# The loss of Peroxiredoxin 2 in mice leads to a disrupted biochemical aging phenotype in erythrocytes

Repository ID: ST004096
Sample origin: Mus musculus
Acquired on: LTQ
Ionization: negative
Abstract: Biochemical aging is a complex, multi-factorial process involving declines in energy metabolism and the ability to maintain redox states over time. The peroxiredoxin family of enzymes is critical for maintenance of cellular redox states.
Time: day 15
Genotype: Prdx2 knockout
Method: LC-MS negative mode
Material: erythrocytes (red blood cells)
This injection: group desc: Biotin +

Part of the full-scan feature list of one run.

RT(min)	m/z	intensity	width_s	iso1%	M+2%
6.01	556.2	2.4e4	2	-	-
6.01	328.8	2.2e4	4	-	-
6.01	555.1	1.7e4	3	-	-
6.01	480.3	8.5e4	2	50	10
6.01	569.9	3.2e4	2	27	-
6.01	541.4	2.3e4	3	-	-
6.01	339.3	2.0e4	3	30	-
6.02	347.4	2.9e4	34	-	-
6.02	541.9	2.9e4	4	35	-
6.02	372.7	2.3e4	6	-	-
6.02	400.9	1.9e4	4	-	-
6.03	846.2	4.4e4	12	-	-
6.04	106.9	8.9e4	9	-	-
6.04	167.1	2.3e4	51	-	-
6.04	866.1	2.1e4	11	56	-
6.05	860.1	8.7e4	16	-	-
6.05	124.1	5.9e4	42	-	-
6.06	162.2	1.7e4	52	-	-
6.06	836.5	2.0e4	5	-	-
6.06	329.5	1.6e4	6	-	-
6.07	261.3	1.6e4	2	-	-
6.08	760.6	2.5e4	15	-	-
6.08	835.6	2.5e4	7	-	-
6.08	398.8	1.7e4	8	-	-
6.09	858.1	1.9e4	8	-	-
6.09	405.4	1.8e4	22	-	-
6.10	782.4	1.3e5	5	53	18
6.10	879.9	2.8e4	12	62	-
6.10	352.9	2.0e4	2	-	-
6.11	861.1	5.5e4	17	-	-
6.11	836.2	2.1e4	10	42	-
6.11	662.7	1.6e4	25	-	-
6.12	173.1	6.1e4	36	-	-
6.12	184.1	4.7e4	51	-	-
6.12	834.5	4.3e4	12	-	-
6.13	862.5	2.2e4	3	-	-
6.13	620.7	1.6e4	9	-	-
6.14	559.5	3.7e4	37	-	-
6.14	372.8	2.2e4	20	-	-
6.14	417.4	1.5e4	3	-	-
6.15	833.5	8.4e4	7	-	-
6.15	465.4	2.6e5	2	30	11
6.15	526.9	5.2e4	2	33	12
6.15	106.4	4.5e4	12	-	-
6.15	858.8	2.0e4	2	-	-
6.17	832.5	1.9e5	10	-	-
6.17	415.4	6.5e4	8	40	-
6.17	722.5	2.2e4	10	44	21
6.18	648.6	4.3e4	39	-	-
6.18	560.6	2.2e4	31	-	-
6.19	764.5	6.9e4	9	-	-
6.19	857.6	4.4e4	5	-	-
6.20	854.4	2.1e5	4	54	21
6.20	859.7	3.7e4	5	-	-
6.21	876.6	2.2e4	7	40	-
6.21	791.5	1.6e4	5	66	-
6.22	765.5	3.3e4	9	-	-
6.22	749.0	2.2e4	7	-	-
6.23	735.2	2.4e4	5	48	-
6.24	835.8	1.5e4	4	22	-
6.25	818.1	5.6e4	7	57	-
6.26	831.6	1.2e5	20	-	-
6.26	860.7	2.2e4	3	-	-
6.26	165.1	1.3e5	58	-	-
6.26	409.4	9.9e4	3	30	6
6.26	339.5	1.8e4	3	-	-
6.27	808.4	6.5e4	3	57	23
6.28	830.4	7.3e4	3	-	-
6.30	145.0	1.4e5	10	-	-
6.30	159.1	4.1e4	39	-	-
6.35	229.0	2.4e4	8	-	-
6.37	190.3	3.6e4	4	-	-
6.37	213.3	7.7e5	4	14	-
6.37	254.5	2.5e5	5	-	-
6.37	121.1	1.1e5	4	-	-
6.37	253.4	8.1e4	5	-	-
6.37	103.2	7.8e4	2	-	-
6.37	163.2	6.9e4	50	-	-
6.37	164.2	6.6e4	61	-	-
6.37	102.2	6.1e4	3	-	-
6.37	101.2	5.4e4	4	-	-
6.37	105.1	4.8e4	2	-	-
6.37	146.1	4.0e4	4	-	-
6.37	122.2	3.9e4	12	-	-
6.37	104.2	3.3e4	3	-	-
6.37	135.1	3.2e4	88	-	-
6.37	137.1	2.9e4	6	-	-
6.37	243.2	2.7e4	8	-	-
6.37	149.2	2.4e4	53	-	-
6.37	134.2	2.4e4	62	-	-
6.37	252.5	2.2e4	3	-	-
6.37	127.2	2.2e4	5	-	-
6.37	147.1	2.2e4	14	-	-
6.37	364.2	1.9e4	2	-	-
6.37	136.2	1.8e4	8	-	-
6.37	148.1	1.8e4	47	-	-
6.37	259.0	1.7e4	3	20	-
6.37	150.2	1.7e4	13	-	-
6.38	228.3	1.6e4	11	-	-
6.59	102.2	5.4e4	2	-	-
